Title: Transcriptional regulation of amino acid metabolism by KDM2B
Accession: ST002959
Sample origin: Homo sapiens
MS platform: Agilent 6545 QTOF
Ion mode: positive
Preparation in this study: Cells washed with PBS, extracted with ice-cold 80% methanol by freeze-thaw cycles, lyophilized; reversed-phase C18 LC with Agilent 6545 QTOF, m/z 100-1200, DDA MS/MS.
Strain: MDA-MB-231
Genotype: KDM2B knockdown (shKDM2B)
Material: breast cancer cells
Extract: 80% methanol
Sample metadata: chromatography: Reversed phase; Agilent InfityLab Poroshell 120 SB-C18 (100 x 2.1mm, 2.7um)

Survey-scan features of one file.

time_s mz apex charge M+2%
1132 368.783 2.8e5 - -
1132 300.613 2.5e5 - -
1132 290.258 2.0e5 - -
1132 123.983 1.6e5 - -
1133 296.898 1.2e6 - -
1133 312.914 7.2e5 - -
1133 126.981 4.6e5 - -
1133 258.196 2.4e5 - -
1133 272.211 2.1e5 - -
1133 496.748 1.7e5 - -
1133 132.157 4.1e5 - -
1133 135.982 3.9e5 - -
1133 220.180 1.9e5 - -
1134 236.211 1.8e5 - -
1134 247.180 1.6e5 - -
1135 231.185 7.3e5 - -
1135 290.931 2.1e5 - -
1135 245.201 1.8e5 - -
1135 144.982 5.3e5 - -
1135 86.953 4.4e5 - -
1136 234.196 4.6e5 - -
1136 278.222 3.1e5 - -
1136 199.169 3.0e5 - -
1136 155.154 2.6e5 - -
1136 238.227 2.0e5 - -
1136 137.980 1.7e5 - -
1136 296.610 1.6e5 - -
1137 145.989 9.5e5 - -
1137 350.818 5.8e5 - -
1137 128.980 2.9e5 - -
1137 290.597 2.7e5 - -
1137 376.818 3.5e5 - -
1137 224.211 3.0e5 - -
1137 98.097 3.0e5 - -
1137 233.164 2.2e5 - -
1137 224.034 2.1e5 - -
1137 207.185 2.1e5 - -
1137 252.574 2.0e5 - -
1138 218.165 1.4e6 - -
1138 87.092 3.4e5 - -
1138 285.265 2.0e5 - -
1139 129.139 1.2e6 - -
1139 208.180 2.4e5 - -
1139 120.995 7.5e5 - -
1139 196.181 3.3e5 - -
1139 379.814 2.0e5 - -
1140 246.196 6.1e5 - -
1140 205.170 5.9e5 - -
1140 210.196 5.4e5 - -
1140 219.185 5.2e5 - -
1140 200.945 2.3e5 - -
1140 198.196 2.2e5 - -
1140 268.859 2.1e5 - -
1140 594.683 1.8e5 - -
1141 179.154 9.0e5 - -
1141 161.165 4.7e5 - -
1141 230.165 4.6e5 - -
1141 148.112 4.3e5 - -
1141 243.185 2.3e5 - -
1141 266.222 2.1e5 - -
1141 193.170 7.6e5 - -
1141 217.169 3.2e5 - -
1141 396.824 3.1e5 - -
1141 318.791 2.0e5 - -
1141 330.859 1.9e5 - -
1141 257.201 1.8e5 - -
1141 206.165 1.7e5 - -
1142 139.054 3.5e5 - -
1143 121.586 2.0e5 - -
1143 348.822 1.6e5 - -
1144 244.180 3.3e5 - -
1144 86.097 4.9e5 - -
1145 192.157 1.2e6 - -
1145 178.142 6.5e5 - -
1145 293.932 2.8e5 - -
1145 948.288 2.7e5 - -
1145 702.870 2.3e5 - -
1145 186.196 2.3e5 - -
1145 593.058 1.9e5 - -
1145 905.072 1.9e5 - -
1146 395.815 8.0e5 - -
1146 163.123 3.6e5 - -
1146 165.138 3.6e5 - -
1146 228.149 3.4e5 1 -
1146 248.211 1.9e5 - -
1146 90.092 1.6e5 - -
1146 823.592 1.8e5 - -
1146 168.149 1.7e5 - -
1147 182.165 3.2e5 - -
1147 260.212 2.4e5 - -
1147 562.498 2.2e5 - -
1147 790.073 2.0e5 3 -
1147 562.097 1.7e5 - -
1147 754.060 1.6e5 - -
1147 988.109 1.6e5 - -
1148 188.211 4.3e5 - -
1148 562.298 2.7e5 - -
1148 240.218 2.1e5 - -
1148 363.789 2.1e5 - -
1148 646.770 1.6e5 - -
1148 205.987 1.0e6 - -
1148 149.997 4.1e5 - -
1148 203.154 3.7e5 - -
1148 592.935 2.1e5 - -
1148 278.038 1.7e5 - -
1148 702.370 1.7e5 - -
1149 230.934 5.8e5 - -
1149 703.121 2.0e5 - -
1149 393.820 1.9e5 - -
1149 677.637 1.6e5 - -
1150 947.886 2.6e5 - -
1150 137.991 1.7e5 - -
1150 988.310 1.6e5 - -
1150 153.033 3.2e5 - -
1150 677.492 2.1e5 - -
1150 263.900 2.0e5 - -
1151 182.023 1.0e6 - -
1151 127.034 3.5e5 - -
1152 593.182 1.6e5 - -
1153 304.927 4.0e5 - -
1153 702.621 2.9e5 - -
1153 948.088 2.7e5 - -
1153 134.096 2.6e5 - -
1153 790.240 2.3e5 - -
1153 948.488 1.8e5 - -
1153 242.165 1.6e5 - -
1155 125.039 4.9e5 - -
1155 277.880 1.9e5 - -
1156 272.917 7.8e5 - -
1156 440.812 2.8e5 - -
1156 239.992 2.5e5 - -
1156 592.936 2.0e5 - -
1157 233.184 4.9e5 - -
1157 158.012 2.3e5 - -
1158 270.921 1.7e5 - -
1160 294.919 9.2e5 - -
1160 159.112 9.6e5 - -
1160 210.989 3.5e5 - -
1162 281.911 5.5e5 - -
1163 309.906 1.2e6 - -
1164 292.924 1.6e5 - -
1166 299.877 2.0e5 - -
1167 194.007 6.0e5 - -
1167 123.055 3.7e5 - -
1168 205.003 5.3e5 - -
1170 185.974 3.1e5 - -
1171 307.911 1.9e5 - -
1174 119.987 2.2e5 - -
1175 308.898 3.3e5 - -
1175 576.387 2.3e5 - -
1175 216.946 1.6e5 - -
1176 168.007 2.8e5 - -
1179 172.032 5.2e5 - -
1179 119.987 2.3e5 - -
1180 161.981 5.2e5 - -
1182 171.033 5.6e5 - -
1182 280.904 2.1e5 - -
1183 120.995 2.5e5 - -
1189 199.180 1.9e5 - -
1191 445.461 1.8e5 - -
1209 159.013 8.4e5 - -
1209 199.169 1.8e5 - -
1212 187.007 1.4e6 - -
1217 109.101 2.7e5 - -
1219 109.032 2.0e5 - -
1227 153.091 1.7e5 - -
1228 109.032 1.8e5 - -
1241 127.039 1.9e5 - -
1242 412.432 2.4e5 - -
1250 412.432 2.3e5 - -
1254 412.405 2.4e5 - -
1254 199.169 2.0e5 - -
1263 412.432 2.5e5 - -
1284 412.432 2.2e5 - -
1293 412.432 2.2e5 - -
1298 162.968 3.0e5 - -
1302 111.044 1.6e5 - -
1309 100.112 3.8e5 - -
1314 412.405 1.7e5 - -
1316 102.128 7.9e5 - -
1330 412.432 2.1e5 - -
1332 100.076 3.7e5 - -
1336 100.112 3.8e5 - -
1336 109.101 2.3e5 - -
1338 172.976 8.3e5 - -
1342 102.092 6.9e5 - -
1342 149.012 3.0e5 - -
1343 412.432 2.1e5 - -
1344 173.028 8.1e5 - -
1349 102.128 7.6e5 - -
1349 161.969 2.5e5 - -
1367 102.092 6.8e5 - -
1379 161.981 2.5e5 - -
1379 98.984 2.2e5 - -
1386 172.976 7.3e5 - -
1390 99.044 2.0e5 - -
1392 102.128 6.9e5 - -
1392 161.969 2.6e5 - -
1395 412.432 1.9e5 - -
1406 412.405 1.8e5 - -
1410 161.969 2.6e5 - -
1414 157.122 1.6e5 - -
1430 99.044 1.8e5 - -
1437 172.976 6.1e5 - -
1443 173.028 6.3e5 - -
1449 99.044 2.1e5 - -
1451 412.432 1.8e5 - -
1457 99.044 1.9e5 - -
1459 161.981 2.7e5 - -
1467 99.044 1.9e5 - -
1468 412.432 1.7e5 - -
1476 153.091 1.7e5 - -
1481 127.039 1.6e5 - -
1482 412.432 1.7e5 - -
1482 98.984 1.8e5 - -
1496 161.969 2.4e5 - -
1504 199.169 2.0e5 - -
1508 412.405 1.6e5 - -
1512 99.044 2.0e5 - -
1520 412.432 1.6e5 - -
1522 161.981 2.7e5 - -
1534 99.044 2.1e5 - -
1541 412.432 1.6e5 - -
1562 99.044 1.9e5 - -
1577 191.146 1.9e5 - -
1577 98.984 1.8e5 - -
1582 99.044 2.1e5 - -
1593 98.984 1.7e5 - -
1642 191.154 1.8e5 - -
1661 191.146 1.9e5 - -
1686 99.044 1.9e5 - -
1690 98.984 1.7e5 - -
1701 191.154 1.7e5 - -
1711 100.076 5.5e5 - -
1713 191.146 1.9e5 - -
1725 191.154 1.7e5 - -
1737 199.180 2.1e5 - -
1737 191.146 1.8e5 - -
1737 157.122 1.7e5 - -
1741 199.169 1.8e5 - -
1741 172.976 4.5e5 - -
1742 412.432 1.6e5 - -
1746 161.969 2.6e5 - -
1752 191.154 1.7e5 - -
1753 199.180 1.7e5 - -
1755 127.075 1.6e5 - -
1756 172.976 4.3e5 - -
1758 191.146 1.7e5 - -
1782 412.405 1.6e5 - -
1788 191.154 1.9e5 - -
1790 172.976 4.4e5 - -
